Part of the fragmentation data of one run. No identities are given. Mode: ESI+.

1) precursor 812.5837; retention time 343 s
strong (>30%): 754.536
medium (5-30%): 184.074 627.530 752.510
weak (<5%): 794.603

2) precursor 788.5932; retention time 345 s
strong (>30%): 730.534 788.598
medium (5-30%): 184.073

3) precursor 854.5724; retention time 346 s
strong (>30%): 854.568
medium (5-30%): 184.073 577.518
weak (<5%): 837.554

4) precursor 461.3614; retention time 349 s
strong (>30%): 461.356
medium (5-30%): 85.100 149.022 153.054 195.031 403.141 415.357 419.366 429.377 443.383

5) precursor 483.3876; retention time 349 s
strong (>30%): 483.384
medium (5-30%): 117.037 199.115 409.345 427.361
weak (<5%): 87.028 143.084 195.039 283.178 284.166 375.972 427.395

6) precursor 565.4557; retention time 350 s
strong (>30%): 371.052
medium (5-30%): 59.063 195.036 310.996 329.005 429.374 489.391 565.457

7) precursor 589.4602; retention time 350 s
strong (>30%): 589.456
medium (5-30%): 59.063 395.075 429.367
weak (<5%): 201.044 219.054 427.004 427.025 526.421 531.414 572.323 572.432 572.448

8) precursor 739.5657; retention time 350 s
strong (>30%): 739.564
medium (5-30%): 556.503 598.486 680.491
weak (<5%): 59.064 184.071 598.468 679.519 681.478 686.460

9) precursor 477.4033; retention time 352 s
strong (>30%): 59.063 477.403
medium (5-30%): 195.031 460.284

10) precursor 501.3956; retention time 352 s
strong (>30%): 117.037 397.014 483.387
medium (5-30%): 341.301 341.314 341.323 396.982 397.040 409.361 483.365

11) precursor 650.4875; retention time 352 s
strong (>30%): 445.369 650.485
medium (5-30%): 59.064 389.308 427.346 503.427 574.410 574.440

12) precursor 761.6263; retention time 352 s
strong (>30%): 703.574
medium (5-30%): 184.074 761.625

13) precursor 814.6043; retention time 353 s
strong (>30%): 756.553
medium (5-30%): 184.073 814.606

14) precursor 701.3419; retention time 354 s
strong (>30%): 184.074
medium (5-30%): 684.491

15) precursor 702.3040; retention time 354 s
strong (>30%): 184.074
medium (5-30%): 185.072 371.112 445.114

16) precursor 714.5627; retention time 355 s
strong (>30%): 184.073 542.489 666.484 703.573
medium (5-30%): 573.489 714.554

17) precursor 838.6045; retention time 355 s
strong (>30%): 780.552
medium (5-30%): 184.073 838.605

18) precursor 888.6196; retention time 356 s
strong (>30%): 830.566
medium (5-30%): 184.073 628.534 888.622

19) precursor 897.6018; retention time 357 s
strong (>30%): 703.573
medium (5-30%): 184.073 897.601

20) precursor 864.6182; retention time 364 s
strong (>30%): 806.569
medium (5-30%): 184.074 864.620

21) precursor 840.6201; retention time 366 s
strong (>30%): 782.569
medium (5-30%): 184.074 840.620

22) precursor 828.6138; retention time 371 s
strong (>30%): 645.484 769.476
medium (5-30%): 623.500 770.568
weak (<5%): 184.073

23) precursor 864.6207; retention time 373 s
strong (>30%): 806.565
medium (5-30%): 184.074 864.619

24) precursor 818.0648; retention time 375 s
strong (>30%): 184.073 759.569 806.567 807.568
medium (5-30%): 645.490 760.578 769.480 770.473 782.580 804.547
weak (<5%): 185.076 646.495 758.569

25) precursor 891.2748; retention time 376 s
strong (>30%): 832.583 833.585
medium (5-30%): 184.074 630.554

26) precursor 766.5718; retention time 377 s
strong (>30%): 184.073 758.567 766.568
medium (5-30%): 581.539 625.508 732.550 733.556

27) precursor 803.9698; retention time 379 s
strong (>30%): 184.073 621.483 745.475 758.565 782.565 783.569
medium (5-30%): 784.572
weak (<5%): 185.076

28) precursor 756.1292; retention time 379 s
strong (>30%): 184.073
weak (<5%): 185.081

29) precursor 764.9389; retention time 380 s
strong (>30%): 579.532 623.501
medium (5-30%): 184.073 580.535 624.511 758.572
weak (<5%): 575.505

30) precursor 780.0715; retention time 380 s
strong (>30%): 184.074 758.567 759.571 760.573
medium (5-30%): 185.076 597.484 721.476

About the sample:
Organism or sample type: Homo sapiens
Sample: clinical group: bipolar disorder (type I); material: fasted plasma; method: positive mode QTOF
Title: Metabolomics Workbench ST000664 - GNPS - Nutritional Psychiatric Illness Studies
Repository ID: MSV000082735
